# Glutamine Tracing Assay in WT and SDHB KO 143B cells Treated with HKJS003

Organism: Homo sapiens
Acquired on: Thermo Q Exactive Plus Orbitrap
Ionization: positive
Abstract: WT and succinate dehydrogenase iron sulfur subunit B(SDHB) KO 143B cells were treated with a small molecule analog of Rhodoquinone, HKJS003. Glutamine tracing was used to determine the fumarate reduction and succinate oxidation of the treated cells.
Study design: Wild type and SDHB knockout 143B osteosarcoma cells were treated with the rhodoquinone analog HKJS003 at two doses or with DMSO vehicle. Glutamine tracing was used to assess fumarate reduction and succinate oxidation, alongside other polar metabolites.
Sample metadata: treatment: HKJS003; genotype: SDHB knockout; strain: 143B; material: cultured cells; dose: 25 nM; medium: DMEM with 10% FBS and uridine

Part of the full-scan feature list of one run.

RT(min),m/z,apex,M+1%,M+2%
9.36,193.085,4.3e4,-,-
9.36,97.085,3.5e4,-,-
9.36,420.332,3.3e4,-,-
9.36,319.173,2.6e4,-,-
9.39,222.029,2.0e5,-,-
9.39,315.095,1.8e5,21,-
9.39,250.051,1.7e5,-,-
9.39,283.153,1.5e5,-,-
9.39,482.188,1.3e5,-,-
9.39,157.074,5.0e4,-,-
9.39,513.140,4.8e4,-,-
9.39,281.111,4.5e4,-,-
9.39,251.166,4.5e4,-,-
9.39,222.112,4.4e4,-,-
9.39,117.139,3.6e4,-,-
9.39,198.007,3.5e4,-,-
9.39,213.124,3.4e4,-,-
9.39,83.050,2.7e4,-,-
9.41,304.138,3.3e5,-,-
9.41,330.073,2.3e5,-,-
9.41,129.139,1.9e5,-,-
9.41,303.178,1.9e5,-,-
9.41,321.103,1.4e5,-,-
9.41,284.033,1.1e5,-,-
9.41,389.121,1.1e5,-,-
9.41,203.223,9.0e4,-,-
9.41,487.205,6.9e4,-,-
9.41,458.057,5.6e4,-,-
9.41,560.471,5.1e4,-,-
9.41,186.113,4.0e4,-,-
9.41,403.133,3.8e4,-,-
9.41,147.079,3.5e4,-,-
9.41,90.093,2.6e4,-,-
9.44,225.173,4.0e5,-,-
9.44,234.077,3.3e5,-,-
9.44,335.090,1.8e5,-,-
9.44,284.172,1.6e5,-,-
9.44,228.037,1.3e5,-,-
9.44,312.178,1.0e5,-,-
9.44,282.182,9.9e4,-,-
9.44,326.120,5.4e4,-,-
9.44,186.124,5.0e4,-,-
9.44,504.170,4.8e4,-,-
9.44,93.045,4.7e4,-,-
9.44,518.156,3.7e4,-,-
9.44,132.056,3.6e4,-,-
9.44,82.014,3.5e4,-,-
9.44,168.978,3.4e4,-,-
9.44,211.984,3.2e4,-,-
9.44,128.082,2.7e4,-,-
9.44,351.049,2.7e4,-,-
9.46,289.162,3.3e5,-,-
9.46,128.954,1.9e5,-,-
9.46,156.991,1.6e5,-,-
9.46,336.087,1.4e5,-,-
9.46,112.112,1.1e5,-,-
9.46,178.059,9.2e4,-,-
9.46,176.069,7.8e4,-,-
9.46,151.035,7.4e4,-,-
9.46,144.928,7.3e4,-,-
9.46,310.189,6.3e4,-,-
9.46,346.047,5.0e4,-,-
9.46,118.091,4.8e4,-,-
9.46,198.051,4.2e4,-,-
9.46,122.007,4.1e4,-,-
9.46,268.030,3.9e4,-,-
9.46,117.068,3.0e4,-,-
9.48,261.156,1.7e5,-,-
9.48,274.990,1.2e5,-,-
9.48,253.008,1.0e5,-,-
9.48,89.108,7.8e4,-,-
9.48,160.133,3.2e4,-,-
9.48,188.129,3.2e4,-,-
9.48,185.129,2.9e4,-,-
9.51,326.014,9.6e4,-,-
9.51,164.930,9.4e4,-,-
9.51,130.164,3.9e4,-,-
9.51,234.185,3.7e4,-,-
9.51,168.102,2.3e4,-,-
9.53,262.907,1.0e5,-,-
9.53,363.999,8.9e4,-,-
9.53,221.077,7.5e4,-,-
9.53,304.032,7.0e4,-,-
9.53,300.892,5.5e4,-,-
9.53,142.027,4.5e4,-,-
9.53,305.001,4.0e4,-,-
9.53,87.056,4.0e4,-,-
9.53,268.103,4.0e4,-,-
9.53,158.922,3.7e4,-,-
9.53,89.068,3.5e4,-,-
9.53,531.408,3.2e4,-,-
9.53,101.060,2.4e4,-,-
9.56,283.019,2.0e5,-,-
9.56,263.124,1.9e5,-,-
9.56,209.059,1.3e5,-,-
9.56,342.017,8.1e4,-,-
9.56,180.102,3.8e4,-,-
9.56,183.169,3.5e4,-,-
9.56,466.085,3.1e4,-,-
9.56,127.123,3.1e4,-,-
9.56,155.082,2.3e4,-,-
9.58,357.056,1.2e5,-,-
9.58,248.088,6.2e4,-,-
9.58,325.056,5.5e4,-,-
9.58,246.060,5.5e4,-,-
9.58,312.105,5.4e4,-,-
9.58,83.086,5.1e4,-,-
9.58,272.053,4.9e4,-,-
9.58,421.983,3.8e4,-,-
9.60,312.097,1.1e5,-,-
9.60,184.065,9.1e4,-,-
9.60,380.132,6.4e4,-,-
9.60,261.031,6.3e4,-,-
9.60,167.082,4.1e4,-,-
9.60,501.950,3.8e4,-,-
9.60,610.185,3.5e4,-,-
9.60,141.091,3.4e4,-,-
9.60,89.073,3.3e4,-,-
9.60,206.191,2.9e4,-,-
9.60,220.170,2.8e4,-,-
9.63,338.076,1.7e5,-,-
9.63,74.095,1.5e5,-,-
9.63,396.861,3.7e4,-,-
9.63,84.064,3.1e4,-,-
9.63,172.147,2.2e4,-,-
9.65,290.146,3.1e5,13,-
9.65,336.894,1.8e5,-,-
9.65,416.861,1.2e5,-,-
9.65,461.918,8.2e4,-,-
9.65,398.953,6.5e4,-,-
9.65,414.884,6.2e4,-,-
9.65,81.034,5.7e4,-,-
9.65,185.117,3.9e4,-,-
9.65,239.070,3.4e4,-,-
9.65,400.949,2.8e4,-,-
9.68,320.021,4.4e5,-,-
9.68,134.027,4.0e5,-,-
9.68,267.065,3.4e5,-,-
9.68,109.029,2.3e5,-,-
9.68,376.971,2.2e5,-,-
9.68,322.016,2.0e5,-,-
9.68,280.990,1.7e5,-,-
9.68,358.876,1.3e5,-,-
9.68,321.018,1.3e5,-,-
9.68,279.992,9.9e4,-,-
9.68,378.966,9.1e4,-,-
9.68,377.969,8.4e4,-,-
9.68,267.039,7.4e4,-,-
9.68,501.062,6.9e4,-,-
9.68,474.948,6.4e4,-,-
9.68,91.055,6.1e4,-,-
9.68,256.928,5.8e4,-,-
9.68,638.927,5.0e4,-,-
9.68,106.087,4.2e4,-,-
9.68,235.005,4.0e4,-,-
9.68,475.947,3.8e4,-,-
9.68,253.093,3.7e4,-,-
9.68,160.043,3.7e4,-,-
9.68,178.159,3.4e4,-,-
9.68,580.944,3.3e4,-,-
9.68,558.962,3.2e4,-,-
9.68,614.881,3.2e4,-,-
9.68,344.228,2.9e4,-,-
9.68,220.133,2.9e4,-,-
9.68,170.154,2.7e4,-,-
9.70,121.101,2.8e4,-,-
9.72,262.140,3.0e5,-,-
9.72,246.054,4.0e4,-,-
9.72,236.165,3.9e4,-,-
9.75,306.095,1.5e5,-,-
9.75,304.162,1.2e5,-,-
9.75,438.843,1.0e5,-,-
9.75,293.099,4.8e4,-,-
9.75,251.201,4.1e4,-,-
9.75,94.046,3.9e4,-,-
9.75,460.824,3.8e4,-,-
9.75,269.248,3.5e4,-,-
9.75,114.055,3.4e4,-,-
9.75,97.065,3.2e4,-,-
9.75,155.107,2.6e4,-,-
9.75,139.075,2.4e4,-,-
9.77,243.027,2.7e5,-,-
9.77,311.110,1.6e5,-,-
9.77,380.858,7.5e4,-,-
9.77,357.934,7.1e4,-,-
9.77,278.910,7.0e4,-,-
9.77,184.048,6.2e4,-,-
9.77,381.952,4.2e4,-,-
9.77,159.100,3.3e4,-,-
9.77,182.118,2.8e4,-,-
9.80,310.113,2.8e5,-,-
9.80,313.123,1.8e5,-,-
9.80,297.120,1.6e5,-,-
9.80,261.037,1.3e5,-,-
9.80,314.120,1.2e5,-,-
9.80,310.086,6.1e4,-,-
9.80,292.103,5.7e4,-,-
9.80,225.016,5.2e4,-,-
9.80,237.016,3.9e4,-,-
9.80,240.925,3.4e4,-,-
9.82,205.082,1.5e5,-,-
9.82,273.037,1.3e5,-,-
9.82,298.116,1.2e5,-,-
9.82,219.005,1.0e5,-,-
9.82,210.099,8.6e4,-,-
9.82,313.030,5.9e4,-,-
9.82,184.082,5.6e4,-,-
9.82,708.511,2.9e4,-,-
9.84,336.105,5.4e4,-,-
9.84,211.096,5.1e4,-,-
9.84,130.164,4.3e4,-,-
9.84,570.458,3.5e4,-,-
9.84,137.107,3.4e4,-,-
9.84,259.190,3.2e4,-,-
9.84,464.084,3.0e4,-,-
9.87,144.175,2.9e4,-,-
9.89,276.155,1.9e5,-,-
9.89,627.949,9.1e4,-,-
9.89,567.970,5.8e4,-,-
9.89,258.663,5.2e4,-,-
9.89,72.045,4.0e4,-,-
9.89,123.092,3.2e4,-,-
9.89,211.133,3.0e4,-,-
9.92,96.081,4.2e5,-,-
9.92,529.987,1.8e5,-,-
9.92,309.095,1.3e5,24,-
9.92,573.992,4.9e4,-,-
9.92,725.927,4.4e4,-,-
9.92,257.153,4.3e4,-,-
9.92,280.163,4.1e4,-,-
9.92,282.101,3.6e4,-,-
9.92,150.128,3.2e4,-,-
9.92,168.102,3.1e4,-,-
9.94,570.999,1.9e5,35,34
9.94,511.991,1.7e5,-,-
9.94,184.065,5.6e4,-,-
9.94,260.197,5.3e4,-,-
9.94,532.963,4.9e4,-,-
9.94,532.978,4.5e4,-,-
9.94,546.999,4.3e4,-,-
9.94,459.067,4.3e4,-,-
9.94,117.068,3.8e4,-,-
9.94,213.094,3.2e4,-,-
9.94,300.202,3.2e4,-,-
9.94,145.097,2.8e4,-,-
9.94,261.156,2.7e4,-,-
9.96,529.972,2.2e5,31,34
9.96,88.040,1.6e5,-,-
9.96,553.061,1.4e5,-,-
9.96,97.029,1.3e5,-,-
9.96,187.013,1.0e5,-,-
9.96,132.056,5.7e4,-,-
9.96,89.037,3.5e4,-,-
9.96,188.129,3.1e4,-,-
9.96,628.951,3.0e4,-,-
9.96,216.160,2.5e4,-,-
9.99,567.063,1.4e5,-,-
9.99,207.998,9.4e4,-,-
9.99,105.104,7.0e4,-,-
9.99,346.126,4.8e4,-,-
9.99,358.233,3.5e4,-,-
9.99,237.185,3.2e4,-,-
9.99,536.374,3.2e4,-,-
9.99,133.086,2.5e4,-,-
10.01,612.120,2.8e5,24,-
10.01,134.045,5.5e4,-,-
10.01,214.099,5.0e4,-,-
10.01,366.096,4.9e4,-,-
10.01,502.987,4.5e4,-,-
10.01,665.039,4.0e4,-,-
10.01,333.300,3.6e4,-,-
10.01,208.133,3.6e4,-,-
10.01,218.984,3.5e4,-,-
10.01,212.085,3.5e4,-,-
10.01,272.222,3.0e4,-,-
10.01,708.511,2.8e4,-,-
10.01,158.027,2.7e4,-,-
10.01,206.154,2.4e4,-,-
10.04,589.045,3.3e5,19,-
10.04,191.066,2.9e5,-,-
10.04,205.155,1.6e5,-,-
10.04,450.068,1.6e5,-,-
10.04,426.992,1.6e5,-,-
10.04,176.038,1.5e5,-,-
10.04,611.027,8.6e4,40,-
10.04,195.080,6.3e4,-,-
10.04,139.053,5.0e4,-,-
10.04,137.059,3.7e4,-,-
10.04,143.118,3.6e4,-,-
10.04,133.080,3.4e4,-,-
10.04,344.228,3.4e4,-,-
10.04,570.458,3.2e4,-,-
10.04,192.175,2.6e4,-,-
10.06,104.110,1.1e5,-,-
10.06,192.063,5.7e4,-,-
10.06,290.146,4.3e4,-,-
10.06,182.118,3.4e4,-,-
10.06,135.081,3.4e4,-,-
10.06,686.202,3.3e4,-,-
10.09,291.130,1.7e5,-,-
10.09,337.172,1.0e5,-,-
10.09,274.015,8.0e4,-,-
10.09,294.140,6.2e4,-,-
10.09,293.137,4.6e4,-,-
10.09,74.089,3.3e4,-,-
10.11,295.143,1.6e5,-,-
10.11,106.053,4.5e4,-,-
10.11,610.185,3.7e4,-,-
10.11,184.133,3.1e4,-,-
10.13,309.166,7.4e4,-,-
10.13,74.103,4.7e4,-,-
10.13,319.161,3.5e4,-,-
10.13,165.068,3.5e4,-,-
10.13,104.114,3.3e4,-,-
10.13,139.075,2.7e4,-,-
10.13,258.207,2.5e4,-,-
10.16,303.048,1.3e5,-,-
10.16,440.963,6.3e4,-,-
10.16,364.066,6.3e4,-,-
10.16,91.055,6.2e4,-,-
10.16,130.164,4.2e4,-,-
10.16,137.065,4.1e4,-,-
10.16,154.098,3.6e4,-,-
10.16,220.133,3.6e4,-,-
10.16,289.274,2.8e4,-,-
10.18,118.091,5.2e4,-,-
10.18,343.040,3.9e4,-,-
10.18,393.206,3.6e4,-,-
10.18,168.978,2.9e4,-,-
10.18,240.143,2.8e4,-,-
10.21,333.058,1.1e5,-,-
10.21,402.978,8.4e4,-,-
10.21,565.031,5.9e4,-,-
10.21,360.996,5.3e4,-,-
10.21,139.098,3.9e4,-,-
10.21,168.102,3.4e4,-,-
10.21,131.156,2.7e4,-,-
10.21,142.142,2.5e4,-,-
10.23,243.027,3.9e5,-,-
10.23,261.037,3.7e5,-,-
10.23,98.985,3.4e5,-,-
10.23,207.006,2.4e5,-,-
10.23,278.064,1.9e5,-,-
10.23,109.029,8.9e4,-,-
10.23,428.093,7.9e4,41,-
10.23,521.067,7.0e4,-,-
10.23,543.050,6.6e4,-,-
10.23,449.077,6.4e4,-,-
10.23,99.045,5.9e4,-,-
10.23,355.173,5.7e4,-,-
10.23,466.085,4.4e4,-,-
10.23,320.975,3.4e4,-,-
10.23,400.244,3.4e4,-,-
10.23,263.133,2.2e4,-,-
10.25,148.061,3.6e5,-,-
10.25,427.095,2.8e5,-,-
10.25,432.112,2.5e5,-,-
10.25,140.011,1.7e5,-,-
10.25,305.001,1.6e5,-,-
10.25,433.109,1.4e5,-,-
10.25,310.115,9.6e4,-,-
10.25,298.993,6.9e4,-,-
10.25,744.083,6.5e4,-,-
10.25,311.112,6.5e4,-,-
10.25,119.086,6.3e4,-,-
10.25,454.094,5.3e4,-,-
10.25,483.015,5.0e4,-,-
10.25,430.106,4.9e4,-,-
10.25,356.169,4.7e4,-,-
10.25,373.051,4.3e4,-,-
10.25,284.053,3.9e4,-,-
10.25,313.321,3.7e4,-,-
10.25,455.092,3.6e4,-,-
10.25,97.085,3.3e4,-,-
10.25,312.106,3.1e4,-,-
10.25,163.098,3.0e4,-,-
10.25,257.153,3.0e4,-,-
10.25,107.071,2.7e4,-,-
10.25,123.092,2.6e4,-,-
10.25,74.105,2.2e4,-,-
10.28,144.048,3.1e5,-,-
10.28,327.080,1.9e5,-,-
10.28,188.176,1.0e5,-,-
10.28,424.960,4.7e4,-,-
10.28,343.054,4.3e4,-,-
10.28,892.290,3.2e4,-,-
10.28,431.103,3.0e4,-,-
10.28,162.076,2.9e4,-,-
10.30,277.103,1.0e5,-,-
10.30,286.127,6.8e4,-,-
10.30,617.948,6.0e4,-,-
10.30,218.984,3.9e4,-,-
10.30,266.109,3.5e4,-,-
10.30,111.044,3.5e4,-,-
10.30,150.059,2.9e4,-,-
10.33,288.134,3.2e5,-,-
10.33,175.144,2.7e5,-,-
10.33,289.131,2.4e5,-,-
10.33,283.117,1.4e5,-,-
10.33,284.114,7.5e4,-,-
